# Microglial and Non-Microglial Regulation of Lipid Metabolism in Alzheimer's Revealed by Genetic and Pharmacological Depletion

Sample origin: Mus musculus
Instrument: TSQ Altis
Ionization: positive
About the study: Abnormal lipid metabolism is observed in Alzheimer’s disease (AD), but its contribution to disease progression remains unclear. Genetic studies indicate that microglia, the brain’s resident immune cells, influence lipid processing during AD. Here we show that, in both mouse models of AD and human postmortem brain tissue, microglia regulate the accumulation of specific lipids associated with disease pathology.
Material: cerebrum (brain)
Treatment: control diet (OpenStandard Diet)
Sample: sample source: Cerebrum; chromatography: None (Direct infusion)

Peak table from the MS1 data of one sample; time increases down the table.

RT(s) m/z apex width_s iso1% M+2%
62 924.9 2.1e5 11 - -
62 934.6 2.1e5 32 - -
62 916.7 2.0e5 7 - -
62 612.6 1.5e5 28 - -
62 621.7 1.4e5 6 - -
63 869.8 3.3e5 26 - -
63 717.2 2.9e5 11 - -
63 911.8 2.4e5 36 - -
63 944.8 2.4e5 19 - -
63 958.8 2.2e5 38 94 -
63 910.5 2.1e5 18 - -
63 718.9 1.8e5 7 - -
63 890.1 1.6e5 3 - -
63 746.8 9.9e5 6 - -
63 908.6 3.1e5 15 - -
63 732.8 2.7e5 10 - -
63 985.8 2.5e5 59 - -
63 928.4 2.3e5 26 - -
63 907.7 2.1e5 14 - -
63 628.7 1.5e5 7 - -
64 967.4 2.1e5 9 - -
64 937.5 1.9e5 9 - -
64 685.5 1.8e5 31 - -
64 639.8 1.4e5 7 - -
65 990.9 2.4e5 27 - -
65 633.2 2.4e5 14 - -
65 947.3 2.2e5 14 - -
65 931.8 2.1e5 39 - -
65 924.1 2.0e5 7 - -
65 639.0 1.6e5 10 - -
65 650.3 1.3e5 15 - -
66 938.9 2.4e5 4 - -
66 873.3 2.2e5 9 - -
66 932.2 1.9e5 13 - -
66 635.0 1.4e5 14 - -
67 902.6 3.0e5 49 - -
67 690.6 2.9e5 46 - -
67 875.5 2.7e5 27 - -
67 603.4 2.7e5 35 - -
67 868.2 2.6e5 11 - -
67 902.0 2.1e5 8 - -
67 963.2 1.9e5 6 - -
67 964.2 1.9e5 7 - -
67 615.2 1.8e5 13 - -
67 636.5 1.4e5 22 - -
67 870.6 3.6e5 44 - -
67 851.6 3.2e5 37 - -
67 904.5 2.4e5 30 - -
67 957.8 2.4e5 42 - -
67 980.4 2.3e5 15 82 -
67 978.4 1.9e5 8 - -
67 641.4 1.8e5 18 - -
67 918.5 1.8e5 14 - -
67 668.7 1.6e5 21 - -
67 602.2 1.4e5 5 - -
68 894.7 2.6e5 17 - -
68 931.2 2.5e5 10 - -
68 689.6 2.5e5 13 - -
68 940.3 2.4e5 19 - -
68 916.3 2.3e5 28 - -
68 933.3 2.3e5 45 - -
68 953.0 2.3e5 18 - -
68 958.2 2.1e5 18 - -
68 995.1 2.1e5 7 - -
68 892.9 1.6e5 7 - -
69 953.5 2.5e5 18 - -
69 977.9 2.3e5 41 - -
69 603.8 2.3e5 12 - -
69 976.3 2.3e5 20 - -
69 905.2 2.3e5 26 - -
69 968.0 2.2e5 18 - -
69 915.7 2.2e5 14 - -
69 908.2 2.1e5 16 - -
69 997.2 2.1e5 9 - -
69 605.4 1.6e5 22 - -
69 684.9 1.3e5 12 - -
70 867.0 2.6e5 9 - -
70 715.1 1.7e5 16 - -
70 616.1 1.6e5 5 - -
70 640.4 1.5e5 18 - -
71 898.1 2.9e5 7 - -
71 972.8 2.5e5 18 - -
71 871.8 2.5e5 8 - -
71 922.9 2.3e5 34 - -
71 887.3 1.8e5 18 - -
71 631.8 1.7e5 6 - -
71 748.7 1.1e6 8 - -
71 872.4 2.8e5 14 - -
71 720.3 2.5e5 35 - -
71 935.6 2.4e5 22 - -
71 825.0 2.4e5 7 - -
71 920.0 2.2e5 14 - -
72 717.6 3.8e5 22 - -
72 889.0 2.6e5 12 - -
72 617.1 1.7e5 26 - -
73 899.7 4.2e5 8 - -
73 868.8 2.7e5 24 - -
73 960.8 2.7e5 10 95 -
73 942.4 2.1e5 14 - -
74 859.3 2.8e5 4 - -
74 716.1 2.7e5 10 - -
74 892.5 2.6e5 14 - -
74 970.6 2.5e5 22 - -
74 980.8 2.3e5 51 - -
74 667.5 2.2e5 15 - -
74 921.4 2.2e5 22 - -
74 954.3 2.0e5 14 - -
74 616.6 1.7e5 32 - -
75 925.5 2.6e5 6 92 -
75 973.6 2.4e5 74 - -
75 967.7 2.4e5 28 - -
75 966.0 2.3e5 20 - -
75 989.7 2.2e5 7 - -
75 943.3 2.1e5 12 - -
75 619.0 2.0e5 34 - -
75 648.8 1.6e5 10 - -
75 672.3 1.4e5 26 - -
75 746.3 8.5e5 5 - -
75 898.6 3.6e5 34 - -
75 901.6 2.8e5 43 - -
75 915.3 2.8e5 5 - -
75 651.1 2.6e5 6 - -
75 965.5 2.3e5 22 - -
75 875.7 2.3e5 8 - -
75 928.3 2.3e5 19 - -
75 962.2 2.2e5 22 - -
75 928.9 2.2e5 21 - -
75 917.9 2.0e5 5 - -
75 657.1 1.7e5 9 - -
75 643.4 1.7e5 59 - -
76 744.6 4.1e5 12 - -
76 827.0 3.4e5 4 - -
76 969.3 2.7e5 23 - -
76 987.2 2.6e5 16 - -
76 936.1 2.5e5 26 - -
76 956.7 2.5e5 4 - -
76 874.3 2.4e5 4 - -
76 990.4 2.2e5 15 - -
76 944.6 2.2e5 11 - -
77 896.4 3.4e5 54 - -
77 687.9 2.9e5 26 - -
77 883.8 2.8e5 19 - -
77 991.6 2.6e5 8 - -
77 904.7 2.5e5 6 - -
77 677.4 2.5e5 42 - -
77 974.7 2.3e5 33 - -
77 978.5 2.1e5 9 - -
77 671.7 1.8e5 33 - -
77 662.1 1.6e5 17 - -
77 960.4 1.5e5 7 - -
77 607.7 1.3e5 10 - -
78 897.5 3.7e5 21 - -
78 934.8 2.7e5 9 - -
78 888.5 2.6e5 56 - -
78 938.4 2.6e5 14 92 -
78 998.1 2.5e5 10 - -
78 942.8 2.4e5 38 - -
78 714.1 2.3e5 3 - -
78 882.8 2.3e5 13 - -
78 992.1 2.3e5 59 - -
78 953.1 2.2e5 8 - -
78 960.2 2.0e5 8 - -
78 627.2 1.5e5 11 - -
79 749.2 9.2e5 12 - -
79 829.9 3.7e5 6 - -
79 827.6 3.7e5 51 - -
79 982.7 2.4e5 30 - -
79 971.2 2.4e5 54 - -
79 937.3 2.4e5 62 - -
79 603.1 2.1e5 18 - -
79 906.8 2.1e5 16 - -
79 917.0 2.1e5 24 92 -
79 660.4 1.9e5 26 - -
79 641.8 1.7e5 6 - -
79 641.1 1.3e5 3 - -
79 628.7 1.3e5 17 - -
79 750.3 1.0e6 6 71 -
79 939.8 2.6e5 39 - -
79 652.5 2.6e5 34 - -
79 881.4 2.4e5 53 - -
79 670.7 2.1e5 6 - -
79 908.6 2.1e5 4 - -
79 887.5 2.1e5 5 - -
79 620.0 1.9e5 22 - -
79 665.2 1.8e5 76 - -
79 685.3 1.7e5 6 - -
80 718.3 2.7e5 13 - -
80 869.5 2.3e5 6 - -
80 951.5 2.3e5 38 - -
80 953.9 1.9e5 10 - -
80 618.3 1.6e5 36 - -
81 864.3 2.9e5 23 - -
81 959.2 2.8e5 9 - -
81 972.4 2.6e5 28 - -
81 966.5 2.4e5 34 - -
81 927.8 2.1e5 10 - -
81 992.5 2.1e5 14 - -
81 649.9 1.4e5 14 - -
81 644.0 1.3e5 18 - -
81 605.8 1.3e5 10 - -
